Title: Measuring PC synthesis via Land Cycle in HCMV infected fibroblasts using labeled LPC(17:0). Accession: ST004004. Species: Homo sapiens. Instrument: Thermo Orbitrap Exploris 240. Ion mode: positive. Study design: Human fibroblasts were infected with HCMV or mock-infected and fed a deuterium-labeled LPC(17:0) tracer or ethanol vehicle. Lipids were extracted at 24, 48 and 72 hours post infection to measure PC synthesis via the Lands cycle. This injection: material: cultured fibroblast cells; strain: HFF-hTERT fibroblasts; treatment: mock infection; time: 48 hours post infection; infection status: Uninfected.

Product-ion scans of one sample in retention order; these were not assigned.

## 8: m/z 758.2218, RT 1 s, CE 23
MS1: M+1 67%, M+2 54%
mz	149.0450	154.0813	167.0558	187.0804	202.0887	221.0844	224.8206	225.0435	239.0949	281.0506	295.1039	299.0618	327.2654	332.7429	341.0185	355.0699	359.0276	415.0368	429.0885	503.1079	697.7878	758.2236
rel_int	12	4	12	4	5	14	4	11	21	32	11	100	5	4	9	49	27	48	60	55	4	10

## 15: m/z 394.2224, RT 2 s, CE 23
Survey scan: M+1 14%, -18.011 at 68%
mz	88.9779	140.1643	168.0641	209.1170	262.7615	385.1519
rel_int	79	74	62	100	75	72

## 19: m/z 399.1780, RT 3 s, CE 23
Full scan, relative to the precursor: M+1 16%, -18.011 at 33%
mz	213.1965	220.7603	265.1420	346.3705	399.1776
rel_int	3	3	3	3	100

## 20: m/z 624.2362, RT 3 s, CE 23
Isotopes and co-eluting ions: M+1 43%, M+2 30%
mz	97.8319	123.5740	148.4843	229.7194	283.4949	295.1026	371.9992	398.4289
rel_int	71	71	71	81	85	100	69	68

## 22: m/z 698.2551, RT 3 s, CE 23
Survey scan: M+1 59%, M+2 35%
mz	157.1530	188.0793	221.0844	221.2674	239.0951	295.1031	369.1218	487.4095	510.3476	621.7913
rel_int	36	36	45	33	76	100	38	44	39	42

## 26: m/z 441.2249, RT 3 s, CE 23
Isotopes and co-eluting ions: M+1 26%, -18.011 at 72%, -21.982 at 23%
mz	57.9356	70.9897	89.9387	127.0365	200.1785	356.7741	441.2243
rel_int	4	4	5	4	5	4	100

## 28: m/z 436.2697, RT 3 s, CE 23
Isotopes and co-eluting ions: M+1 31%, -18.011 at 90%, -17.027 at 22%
mz	50.0112	177.9027	395.6837	407.3567
rel_int	90	100	96	87

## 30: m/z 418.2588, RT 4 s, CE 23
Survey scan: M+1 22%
mz	73.9866	88.9781	107.9583	122.9203	325.6926	346.8747	376.3528
rel_int	89	80	83	82	100	86	80

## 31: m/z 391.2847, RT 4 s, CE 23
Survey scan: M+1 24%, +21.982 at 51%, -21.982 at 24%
mz	88.9783	179.0208	196.1528	382.8971
rel_int	98	99	100	98

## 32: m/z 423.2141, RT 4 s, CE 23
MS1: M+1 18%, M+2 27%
mz	52.9437	82.8718	108.1380	127.8424	423.2141
rel_int	7	7	8	7	100

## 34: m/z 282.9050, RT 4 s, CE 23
mz	129.9986	190.0472	209.8978
rel_int	88	88	100

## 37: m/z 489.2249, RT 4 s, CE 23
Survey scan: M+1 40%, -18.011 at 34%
mz	62.0547	154.1631	209.1143	238.0250	283.0570	322.0155	418.9960	457.1170	489.2238
rel_int	8	9	8	10	9	9	9	9	100

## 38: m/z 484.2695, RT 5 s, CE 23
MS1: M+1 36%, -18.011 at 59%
mz	203.8848	320.1637	463.3051	484.2747
rel_int	83	77	72	100

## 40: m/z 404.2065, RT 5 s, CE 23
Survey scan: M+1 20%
mz	64.0519	78.1124	111.9086	125.9255	144.9732	177.1221	212.8986	242.2275
rel_int	98	87	95	86	84	85	92	100

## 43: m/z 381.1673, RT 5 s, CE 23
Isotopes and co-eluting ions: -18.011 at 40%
mz	52.9805	88.9782	113.9375	171.9836	189.9310	266.8942	381.1675
rel_int	8	7	7	7	7	8	100

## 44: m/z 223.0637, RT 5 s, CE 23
mz	55.9860	96.9910	129.8783	132.9839	170.1951	211.0012	223.0636
rel_int	13	12	14	10	11	12	100

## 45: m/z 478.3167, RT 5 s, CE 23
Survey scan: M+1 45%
mz	59.9419	77.8842	79.9121	443.4321
rel_int	93	90	86	100

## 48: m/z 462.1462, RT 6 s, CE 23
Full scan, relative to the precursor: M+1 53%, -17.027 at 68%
mz	54.1480	79.4428	82.3629	369.0702
rel_int	81	100	84	83

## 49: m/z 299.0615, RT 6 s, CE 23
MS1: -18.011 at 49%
mz	51.1899	62.3719	73.8039	80.5405	97.1665	117.7164	241.4091	241.7102	299.0615
rel_int	50	44	44	54	56	47	56	49	100

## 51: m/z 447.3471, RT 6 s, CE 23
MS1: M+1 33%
mz	53.7377	76.1315	83.4019	90.7632	100.4180	106.3896	108.0879	153.9675	155.5278	212.9256
rel_int	95	89	88	88	86	100	74	84	94	90

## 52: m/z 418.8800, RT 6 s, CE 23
mz	58.4927	78.9270	80.4393	81.4289	84.2820	88.5798	106.7457	120.6946	145.8946	187.4713	220.9334
rel_int	84	80	69	100	78	86	87	86	71	85	89

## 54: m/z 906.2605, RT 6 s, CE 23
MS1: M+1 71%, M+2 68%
mz	95.0447	199.9312	221.0840	355.0695	356.0710	389.0316	498.6848	578.8635	600.4837
rel_int	81	81	87	100	99	81	84	86	93

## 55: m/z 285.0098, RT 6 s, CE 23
mz	65.0195	90.9927	114.9901	175.9138	281.2920
rel_int	99	90	100	85	84

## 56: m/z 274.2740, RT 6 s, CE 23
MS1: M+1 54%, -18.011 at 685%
mz	50.9144	52.8484	61.2419	85.7927	85.7959	89.6195	95.7168	104.5456	120.8689	231.4846	274.2740
rel_int	6	8	7	7	7	7	8	7	8	7	100

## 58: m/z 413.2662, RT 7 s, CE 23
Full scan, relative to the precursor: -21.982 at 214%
mz	52.0730	56.0312	69.9480	105.8587	125.8969	131.9953	321.3213	391.7947	413.2665
rel_int	19	19	17	20	21	18	19	18	100

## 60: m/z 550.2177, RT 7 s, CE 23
mz	102.0747	105.0138	105.8916	116.9722	214.7651	483.1333
rel_int	87	100	92	88	95	95

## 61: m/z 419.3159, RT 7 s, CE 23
mz	103.1420	104.1165	282.9045	378.9173
rel_int	100	85	96	92

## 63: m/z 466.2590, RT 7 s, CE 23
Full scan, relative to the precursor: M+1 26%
mz	104.9138	133.1226	136.0304	185.0369	282.8961	311.3198
rel_int	89	100	95	86	93	91

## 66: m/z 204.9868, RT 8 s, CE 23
mz	87.0431	88.9782	96.8678	157.1639	177.0840	204.9869
rel_int	9	25	10	9	9	100

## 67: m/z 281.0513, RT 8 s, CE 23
mz	69.8066	91.2891	103.7857	281.0522
rel_int	33	32	34	100

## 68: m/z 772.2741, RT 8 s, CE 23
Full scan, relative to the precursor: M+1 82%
mz	100.0270	202.0885	227.9955	517.7888	523.6860	634.7441
rel_int	55	100	53	59	60	67

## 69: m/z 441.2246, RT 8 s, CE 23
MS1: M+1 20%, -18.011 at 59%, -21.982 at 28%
mz	56.1037	78.4646	86.6165	100.7040	116.0043	118.0541	223.6671
rel_int	92	79	94	97	88	100	92

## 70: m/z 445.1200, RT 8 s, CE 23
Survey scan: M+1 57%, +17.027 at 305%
mz	84.0727	291.1955	359.0286	378.9072
rel_int	45	43	100	44

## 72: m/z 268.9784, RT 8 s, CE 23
mz	163.8977	181.8785	218.2038	236.7923	251.0653
rel_int	86	79	88	85	100

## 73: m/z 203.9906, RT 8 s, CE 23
mz	64.0566	88.9780	191.2343	193.8721	203.9902
rel_int	12	13	11	14	100

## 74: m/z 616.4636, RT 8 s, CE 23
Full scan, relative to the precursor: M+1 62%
mz	101.0060	103.1208	150.8720	230.9733	509.8197	578.0274	590.7410
rel_int	69	100	68	73	72	78	93

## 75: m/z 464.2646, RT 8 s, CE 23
mz	55.6681	66.7940	85.9685	99.2863	117.7590	159.4122	168.7327	173.0917	222.3342	267.3987	302.9100	308.4451	339.4486
rel_int	85	81	86	84	85	85	99	100	81	97	85	97	90

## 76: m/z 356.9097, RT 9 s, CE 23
mz	54.9777	73.0467	91.0572	287.0075
rel_int	37	36	50	100

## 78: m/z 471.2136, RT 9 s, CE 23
mz	75.0842	217.8729	442.9726	471.2139
rel_int	29	28	29	100

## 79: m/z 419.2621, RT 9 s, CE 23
mz	88.9138	115.0666	138.0422	271.7202
rel_int	79	76	100	82

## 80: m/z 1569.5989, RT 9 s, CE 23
mz	221.0125	360.4441	375.8027	843.2463	982.9233	1058.9933	1211.1331	1494.2212	1495.7990
rel_int	80	100	91	92	91	88	89	93	95

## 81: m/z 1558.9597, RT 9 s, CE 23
mz	183.4250	228.9171	231.1823	463.8823	565.2733	627.6747	752.8911	813.4307	823.5198	894.7055
rel_int	87	91	85	86	99	100	86	95	81	94

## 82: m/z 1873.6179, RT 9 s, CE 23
mz	216.1035	219.8588	252.5454	310.8524	466.8610	727.8719	790.6958
rel_int	79	92	87	81	100	90	89

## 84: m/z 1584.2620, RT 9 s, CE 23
mz	212.8022	249.4778	471.1038	654.6976	1083.8235
rel_int	95	92	97	100	96

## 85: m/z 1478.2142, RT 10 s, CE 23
mz	199.1096	211.1276	559.9839	694.5903	785.4665	1224.6355	1368.3196
rel_int	77	87	100	92	84	95	90

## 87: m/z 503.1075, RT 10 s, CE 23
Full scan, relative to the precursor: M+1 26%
mz	97.8796	102.1206	149.0447	167.0555	229.7774	244.1422	246.8940	276.2433	281.0508	299.0615	359.0295	415.0363
rel_int	22	20	42	30	25	22	22	23	30	100	36	71

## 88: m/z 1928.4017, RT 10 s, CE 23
mz	171.6544	181.3380	233.4291	352.2509	376.9916	603.3938	1198.5504	1246.6283	1440.1682
rel_int	92	82	88	89	100	83	84	91	99

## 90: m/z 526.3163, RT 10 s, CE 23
mz	56.5992	57.7145	58.4754	58.6335	65.2520	76.3062	84.3814	94.0329	146.1978	186.2882	277.7990	421.4481
rel_int	74	68	100	71	70	74	82	74	79	79	83	74

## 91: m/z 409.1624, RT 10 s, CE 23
mz	80.0992	85.0007	141.8307	262.0683	405.1927	409.1613
rel_int	23	27	27	24	23	100

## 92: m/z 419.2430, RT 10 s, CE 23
mz	53.0435	147.1296	181.8907	222.0144	258.1284	271.0539
rel_int	80	87	96	82	79	100

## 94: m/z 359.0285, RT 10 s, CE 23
mz	105.9313	137.9376	169.8267	172.0697	239.8861	276.0495	339.0609	354.0262
rel_int	91	100	84	96	95	90	93	89

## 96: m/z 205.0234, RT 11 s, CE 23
mz	92.1233	176.8098	205.0233
rel_int	11	10	100

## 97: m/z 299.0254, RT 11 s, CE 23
mz	51.9857	225.1267
rel_int	77	100

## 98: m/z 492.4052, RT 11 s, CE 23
mz	147.9871	164.1900	169.9180	188.9288	470.9754
rel_int	91	90	89	94	100

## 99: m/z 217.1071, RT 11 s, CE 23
mz	170.1681	217.1066
rel_int	21	100

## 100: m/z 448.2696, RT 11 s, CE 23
mz	77.1014	108.9033	142.9469	297.0807	397.1756
rel_int	99	89	92	100	93

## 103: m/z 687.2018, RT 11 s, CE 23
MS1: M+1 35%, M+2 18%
mz	189.9691	355.0723	356.0706	357.0693	358.0679	373.4285	429.0883	430.0890	431.0857	432.0867	677.7363	687.2039
rel_int	24	31	56	38	30	22	34	92	98	100	23	26

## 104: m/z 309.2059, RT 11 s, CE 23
mz	69.9646	74.1090	74.9837	81.9725	187.8058	211.2155	218.8687	239.7883	256.2582	276.0859
rel_int	84	94	96	93	84	89	87	85	100	90

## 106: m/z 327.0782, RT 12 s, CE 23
mz	66.2102	71.4975	85.8614	127.7660	226.0481	280.5174	327.0779
rel_int	25	25	28	24	26	24	100

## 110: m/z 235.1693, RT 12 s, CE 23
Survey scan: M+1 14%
mz	81.0220	235.1693
rel_int	1	100
